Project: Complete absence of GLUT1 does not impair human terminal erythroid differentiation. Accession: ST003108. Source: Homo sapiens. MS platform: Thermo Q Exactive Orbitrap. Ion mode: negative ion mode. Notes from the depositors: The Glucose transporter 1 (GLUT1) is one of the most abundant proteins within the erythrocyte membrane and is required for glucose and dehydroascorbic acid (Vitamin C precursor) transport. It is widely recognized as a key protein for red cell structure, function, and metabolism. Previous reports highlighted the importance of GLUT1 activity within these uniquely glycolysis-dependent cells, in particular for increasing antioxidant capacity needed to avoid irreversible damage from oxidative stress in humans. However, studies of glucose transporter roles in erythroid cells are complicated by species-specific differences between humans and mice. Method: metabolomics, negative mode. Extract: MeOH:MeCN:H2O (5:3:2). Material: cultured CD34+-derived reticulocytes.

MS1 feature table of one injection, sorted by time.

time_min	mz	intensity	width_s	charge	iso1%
3.00	167.019	1.0e4	12	-	-
3.00	671.949	8.6e3	7	-	-
3.00	560.330	6.3e3	5	-	-
3.02	168.029	8.9e3	9	-	-
3.02	128.932	7.5e3	4	-	-
3.02	116.971	6.2e3	3	-	-
3.02	170.045	6.2e3	7	-	-
3.03	130.943	7.9e3	9	-	-
3.03	179.988	6.9e3	8	-	-
3.03	112.039	6.0e3	5	-	-
3.03	136.963	5.2e3	3	-	-
3.03	267.233	2.2e4	3	-	-
3.03	417.322	1.0e4	3	-	-
3.04	307.264	3.6e4	4	1	23
3.04	255.196	5.8e3	2	-	-
3.04	241.144	5.3e3	4	-	-
3.05	381.228	7.0e4	2	1	21
3.05	441.250	3.0e4	2	-	-
3.05	417.205	2.9e4	2	-	-
3.05	427.234	2.6e4	2	-	-
3.05	240.081	7.3e3	6	-	-
3.05	113.023	6.8e3	7	-	-
3.05	497.093	6.5e3	5	-	-
3.05	744.140	7.2e3	7	-	-
3.05	227.092	6.7e3	3	-	-
3.06	367.358	6.4e4	7	-	-
3.06	297.047	5.7e4	3	1	20
3.06	645.130	4.3e4	2	-	-
3.06	647.128	3.4e4	2	1	49
3.06	646.131	2.9e4	2	-	-
3.06	315.075	2.6e4	3	-	-
3.06	583.381	6.6e3	7	-	-
3.07	314.078	3.5e4	4	-	-
3.08	515.350	1.3e4	2	-	-
3.08	99.007	8.1e3	2	-	-
3.08	299.259	6.9e3	6	-	-
3.09	368.361	2.1e4	6	-	-
3.09	150.988	9.6e3	5	-	-
3.09	355.285	7.3e3	2	-	-
3.09	172.141	5.8e3	3	-	-
3.10	599.544	1.5e4	3	-	-
3.10	160.942	7.8e3	3	-	-
3.10	327.180	7.6e3	2	-	-
3.10	112.002	7.4e3	3	-	-
3.10	224.031	7.4e3	8	-	-
3.10	366.165	7.4e3	2	-	-
3.10	128.931	8.6e3	4	-	-
3.10	136.039	6.6e3	16	-	-
3.11	535.351	1.1e4	29	-	-
3.11	100.924	1.0e4	14	-	-
3.11	672.454	9.0e3	9	-	-
3.11	393.312	8.4e3	13	-	-
3.12	699.980	4.0e4	20	2	47
3.12	90.026	1.5e4	40	-	-
3.12	772.529	1.2e4	17	1	61
3.12	221.081	8.8e3	12	-	-
3.12	790.597	8.6e3	4	-	-
3.12	745.138	7.3e3	5	-	-
3.12	804.613	7.3e3	7	-	-
3.12	723.516	2.3e4	19	-	-
3.12	821.567	1.9e4	12	-	-
3.12	158.974	1.6e4	32	-	-
3.12	643.576	1.2e4	26	-	-
3.12	125.898	1.2e4	9	-	-
3.12	613.559	1.0e4	12	-	-
3.12	229.144	9.2e3	5	-	-
3.12	832.607	8.9e3	3	-	-
3.12	690.581	8.5e3	13	-	-
3.12	852.613	7.4e3	4	-	-
3.12	837.548	6.4e3	3	-	-
3.12	271.118	6.0e3	2	-	-
3.13	829.575	1.2e4	10	-	-
3.13	715.511	9.3e3	2	-	-
3.13	287.113	7.7e3	14	-	-
3.13	118.028	7.6e3	5	-	-
3.14	821.646	9.5e3	12	-	-
3.14	127.075	8.9e3	9	-	-
3.14	85.003	6.8e3	11	-	-
3.14	417.322	6.9e4	2	1	27
3.14	393.278	4.8e4	2	-	-
3.14	722.513	4.7e4	23	-	-
3.14	403.306	2.2e4	2	-	-
3.14	818.543	2.0e4	2	-	-
3.14	395.274	1.8e4	2	-	-
3.14	513.357	1.7e4	11	-	-
3.14	311.295	7.5e3	11	-	-
3.14	169.015	7.2e3	6	-	-
3.15	595.373	1.1e4	26	-	-
3.15	868.606	9.5e3	19	-	-
3.15	560.331	8.7e3	3	-	-
3.15	487.419	8.7e3	19	-	-
3.15	781.571	7.6e3	7	-	-
3.15	337.205	6.5e3	7	-	-
3.16	536.380	5.4e4	38	1	36
3.16	312.172	2.9e4	43	-	-
3.16	850.469	1.3e4	8	-	-
3.16	854.590	1.1e4	8	-	-
3.16	786.672	1.1e4	15	-	-
3.16	671.447	9.9e3	11	-	-
3.16	741.527	9.1e3	2	-	-
